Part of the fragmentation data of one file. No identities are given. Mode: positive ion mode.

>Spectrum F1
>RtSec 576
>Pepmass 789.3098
mz|Height
184.073|100
185.077|7
86.096|2

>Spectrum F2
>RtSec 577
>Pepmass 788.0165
mz|Height
184.074|100

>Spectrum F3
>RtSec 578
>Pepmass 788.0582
mz|Height
184.073|100
86.096|2

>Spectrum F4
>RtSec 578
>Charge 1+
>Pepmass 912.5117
mz|Height
814.534|100
854.713|4
168.894|3
302.831|3
135.821|3
118.935|3
71.969|3

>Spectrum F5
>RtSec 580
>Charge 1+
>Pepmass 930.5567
mz|Height
810.598|100
627.540|79
751.521|66
146.982|21
86.097|13
565.336|11
176.070|11
154.882|11
90.893|8

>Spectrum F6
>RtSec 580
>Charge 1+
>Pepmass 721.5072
mz|Height
59.061|100
580.538|36
184.074|8
214.029|8
561.567|8
688.637|8
386.696|7
362.047|7
125.161|7
343.941|7
70.045|6
395.036|6

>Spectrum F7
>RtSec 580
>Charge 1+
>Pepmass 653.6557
mz|Height
88.112|100
454.043|3
216.855|3
147.024|3

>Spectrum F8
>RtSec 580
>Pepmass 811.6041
mz|Height
184.073|100
146.982|5
628.535|5
86.096|4

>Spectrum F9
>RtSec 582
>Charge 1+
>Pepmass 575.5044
mz|Height
575.501|100
83.086|18
109.101|16
264.268|16
333.394|14
507.965|13
182.830|12
81.070|11

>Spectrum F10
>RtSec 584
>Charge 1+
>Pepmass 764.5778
mz|Height
102.128|100
236.237|32
184.074|26
264.270|19
622.252|6
321.916|6
408.682|5
372.105|5
399.739|5
415.124|5
348.892|5
471.914|5
55.080|4

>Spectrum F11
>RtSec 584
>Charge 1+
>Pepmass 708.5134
mz|Height
607.386|100
663.450|39
551.327|38
495.266|30
675.227|22
464.260|19
135.876|16

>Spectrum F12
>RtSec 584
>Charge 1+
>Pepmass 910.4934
mz|Height
790.536|100
910.493|9
790.397|5
790.830|5
649.816|5
247.889|4
119.965|4
181.798|4

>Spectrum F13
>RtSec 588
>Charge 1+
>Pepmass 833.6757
mz|Height
605.552|100
88.112|28
184.074|7
217.922|7
553.817|7
241.897|6
75.068|6
58.940|6

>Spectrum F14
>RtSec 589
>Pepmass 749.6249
mz|Height
608.561|100
184.073|97
606.554|23
607.558|22
185.076|11
88.112|8
71.086|5
57.070|3
95.085|3

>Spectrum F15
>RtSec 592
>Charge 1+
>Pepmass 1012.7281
mz|Height
1012.730|100
688.834|6
475.827|5
554.253|5
233.767|4
222.822|4
189.925|4

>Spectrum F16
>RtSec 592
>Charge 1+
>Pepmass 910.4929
mz|Height
790.533|100
496.380|8
459.781|7
874.436|7
392.783|6

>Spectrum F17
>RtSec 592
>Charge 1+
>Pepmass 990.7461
mz|Height
648.630|100
666.634|30
282.280|9
402.209|8
300.289|8
648.529|8
386.991|7
175.945|7
265.704|7
186.845|6

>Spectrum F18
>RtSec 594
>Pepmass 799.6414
mz|Height
184.074|100
185.077|5
86.096|2

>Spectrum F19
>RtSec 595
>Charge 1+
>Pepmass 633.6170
mz|Height
78.736|100
136.846|92
92.784|91
71.719|89
103.558|86
74.771|85
90.220|84
70.821|70

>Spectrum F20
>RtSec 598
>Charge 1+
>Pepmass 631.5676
mz|Height
631.571|100
109.101|20
81.070|15
227.184|15
511.025|14
563.629|14
284.002|13
154.136|13
95.085|12
260.759|12
96.074|11
54.007|9

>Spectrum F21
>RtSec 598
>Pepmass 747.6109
mz|Height
184.073|100
606.553|91
185.076|15
605.547|6
606.463|5
341.303|4
286.059|3
75.094|3

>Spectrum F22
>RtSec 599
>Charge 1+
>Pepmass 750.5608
mz|Height
88.112|100
184.072|2

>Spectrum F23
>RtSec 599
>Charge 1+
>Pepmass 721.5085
mz|Height
59.061|100
458.482|10
281.316|10
186.124|10
184.074|10

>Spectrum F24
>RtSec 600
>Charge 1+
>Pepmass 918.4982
mz|Height
798.539|100
171.840|5
514.662|5
70.974|5
148.107|4
345.755|4
164.049|4

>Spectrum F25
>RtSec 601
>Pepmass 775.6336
mz|Height
184.073|100
185.077|25
733.509|13
164.008|10
186.078|9
634.573|7
635.536|6
465.238|3
775.637|2

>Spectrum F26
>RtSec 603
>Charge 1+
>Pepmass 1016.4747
mz|Height
798.540|100
918.488|25
792.545|6
102.033|6
322.939|5
93.125|4

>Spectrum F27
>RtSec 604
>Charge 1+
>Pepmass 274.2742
mz|Height
274.274|100
58.995|1

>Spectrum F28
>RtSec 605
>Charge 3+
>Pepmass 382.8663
mz|Height
284.889|100
164.930|69
266.878|45
262.907|16
142.948|9
244.896|5
364.856|5
346.844|4

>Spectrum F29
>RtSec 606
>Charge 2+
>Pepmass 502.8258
mz|Height
386.837|100
404.848|75
284.889|54
368.826|23
164.930|22
88.112|18
266.879|15
306.871|14
91.374|4
262.907|3
78.127|2
382.868|2
264.269|2
112.005|2

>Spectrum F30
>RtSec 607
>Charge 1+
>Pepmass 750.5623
mz|Height
88.112|100
184.073|57
185.077|16
186.078|2
102.128|2

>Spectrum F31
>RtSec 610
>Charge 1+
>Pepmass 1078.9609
mz|Height
648.629|100
666.639|22
300.290|11
282.281|11
264.268|6
471.240|5
432.098|5
585.250|5
438.241|5

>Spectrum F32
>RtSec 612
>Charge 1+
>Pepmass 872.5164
mz|Height
774.539|100
602.433|3
300.363|3
620.997|3
567.484|3
281.709|3
189.871|2
292.953|2
166.891|2
356.109|2
80.892|2

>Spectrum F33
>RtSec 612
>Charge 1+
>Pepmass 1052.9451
mz|Height
622.614|100
640.620|21
282.279|19
300.290|16
264.270|7
416.405|5
604.599|5
787.319|5
340.356|5
612.138|5
208.042|5
587.570|5
437.534|4
440.502|4
114.895|4

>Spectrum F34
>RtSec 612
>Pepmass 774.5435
mz|Height
184.074|100

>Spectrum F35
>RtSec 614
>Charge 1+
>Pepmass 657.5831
mz|Height
657.578|100
455.008|64
404.827|59
117.920|57
75.061|48
99.107|48
69.988|40

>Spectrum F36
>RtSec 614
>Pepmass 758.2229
mz|Height
299.061|100
359.030|59
184.074|38
239.095|35
415.037|33
355.071|29
149.045|28
429.089|25
281.051|23
340.295|22
368.323|21
221.084|18
367.320|12
73.047|11
225.043|10
339.289|9
503.107|9
167.055|8
91.058|7
419.307|7
247.245|7
506.046|7
418.313|6
341.019|6
405.366|6
344.977|5
462.552|5
652.744|5
79.024|5

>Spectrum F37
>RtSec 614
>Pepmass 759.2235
mz|Height
299.062|100
184.073|72
300.064|42
359.028|40
360.028|40
416.037|34
503.111|18
415.037|15
356.072|14
225.043|14
355.070|13
149.045|12
239.096|12
240.096|11
281.052|10
430.090|10
216.762|9
623.678|9
167.056|8
465.470|7
125.142|7
122.985|7
60.909|6
70.915|6
65.058|6

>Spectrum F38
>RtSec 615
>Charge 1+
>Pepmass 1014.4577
mz|Height
774.534|100
916.470|11
855.924|11
571.668|10
453.280|8
492.159|8
99.083|7

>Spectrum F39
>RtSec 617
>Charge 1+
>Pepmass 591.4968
mz|Height
591.496|100
91.366|6
223.374|4
111.192|4
108.301|4
81.126|4
88.362|4
57.216|3
78.379|3
57.651|3
55.611|3

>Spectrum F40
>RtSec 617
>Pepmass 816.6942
mz|Height
184.073|100
185.077|15
186.078|10

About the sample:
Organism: Homo sapiens
MS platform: Thermo Q Exactive Orbitrap
Material: LNCaP AI cells
Method: positive polarity, reversed-phase C18
Extract: butanol-methanol (1:1)
Strain: LNCaP AI
Run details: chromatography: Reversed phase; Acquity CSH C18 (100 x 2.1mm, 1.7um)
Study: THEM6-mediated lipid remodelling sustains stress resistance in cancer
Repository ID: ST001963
